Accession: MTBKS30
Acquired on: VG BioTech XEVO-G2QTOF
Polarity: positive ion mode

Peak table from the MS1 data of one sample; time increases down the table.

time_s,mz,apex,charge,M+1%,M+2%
591,251.134,3.0e2,-,-,-
591,497.329,2.4e2,-,-,-
591,263.240,1.5e2,-,-,-
591,195.994,1.2e2,-,-,-
592,267.268,1.3e2,-,-,-
592,176.094,1.9e2,-,-,-
592,160.096,2.2e2,-,-,-
592,99.511,1.6e2,-,-,-
592,114.017,1.3e2,-,-,-
592,279.234,2.3e2,-,-,-
592,182.963,1.4e2,-,-,-
593,160.981,1.4e2,-,-,-
593,158.959,2.2e2,-,-,-
593,101.070,1.8e2,-,-,-
593,176.089,1.2e2,-,-,-
593,279.229,2.8e2,-,-,-
593,523.350,1.6e2,-,-,-
595,130.049,4.6e2,-,-,-
595,113.016,3.9e2,-,-,-
595,186.981,3.8e2,-,-,-
595,255.234,3.8e2,-,-,-
595,141.982,2.7e2,-,-,-
595,163.040,1.9e2,-,-,-
595,223.984,2.2e2,-,-,-
595,297.247,1.6e2,-,-,-
596,165.985,1.2e2,-,-,-
596,133.061,1.6e2,-,-,-
596,333.174,1.3e2,-,-,-
596,251.138,3.4e2,-,-,-
596,284.909,1.5e2,-,-,-
596,251.141,2.5e2,-,-,-
596,278.217,2.3e2,-,-,-
597,106.086,1.6e2,-,-,-
597,335.200,1.3e2,-,-,-
597,131.532,2.5e2,-,-,-
597,283.259,2.0e2,-,-,-
597,91.503,2.6e2,-,-,-
597,156.990,2.5e2,-,-,-
597,116.073,1.4e2,-,-,-
597,182.959,1.3e2,-,-,-
597,160.100,1.2e2,-,-,-
597,121.064,2.2e2,-,-,-
597,176.094,1.6e2,-,-,-
597,496.350,1.4e2,-,-,-
597,94.045,1.3e2,-,-,-
597,182.964,1.3e2,-,-,-
597,91.508,1.3e2,-,-,-
598,163.036,1.7e2,-,-,-
598,354.409,1.6e2,-,-,-
598,94.047,1.4e2,-,-,-
599,186.982,4.1e2,-,-,-
599,190.957,2.2e2,-,-,-
599,421.279,3.1e2,-,-,-
599,484.349,1.6e2,-,-,-
600,130.046,4.0e2,-,-,-
600,255.235,2.4e2,-,-,-
600,171.147,1.2e2,-,-,-
600,421.273,3.0e2,-,-,-
600,160.098,1.9e2,-,-,-
600,160.984,1.2e2,-,-,-
601,188.957,2.9e2,-,-,-
601,281.249,2.0e2,-,-,-
601,283.266,1.7e2,-,-,-
601,151.033,1.2e2,-,-,-
601,421.265,2.3e2,-,-,-
601,160.981,1.9e2,-,-,-
601,147.929,1.8e2,-,-,-
601,142.121,1.3e2,-,-,-
601,149.928,1.2e2,-,-,-
601,94.046,2.3e2,-,-,-
601,251.133,1.9e2,-,-,-
602,484.337,1.6e2,-,-,-
602,279.231,1.6e2,-,-,-
602,153.128,1.6e2,-,-,-
602,140.997,2.2e2,-,-,-
602,281.244,2.0e2,-,-,-
602,121.061,1.2e2,-,-,-
602,112.519,3.6e2,-,-,-
602,148.058,2.0e2,-,-,-
602,195.995,1.9e2,-,-,-
602,186.980,3.9e2,-,-,-
602,158.961,1.8e2,-,-,-
602,182.961,1.6e2,-,-,-
602,673.219,1.5e2,-,-,-
602,675.225,1.2e2,-,-,-
603,409.275,2.2e2,-,-,-
603,140.993,2.1e2,-,-,-
603,295.232,1.5e2,-,-,-
603,99.512,1.2e2,-,-,-
603,421.273,1.4e2,-,-,-
603,115.964,1.3e2,-,-,-
603,113.016,4.4e2,-,-,-
603,147.075,3.4e2,-,-,-
603,657.224,2.7e2,-,-,-
603,449.112,1.8e2,-,-,-
603,277.214,1.8e2,-,-,-
603,133.058,1.6e2,-,-,-
604,284.912,2.3e2,-,-,-
604,255.237,2.0e2,-,-,-
604,160.983,2.5e2,-,-,-
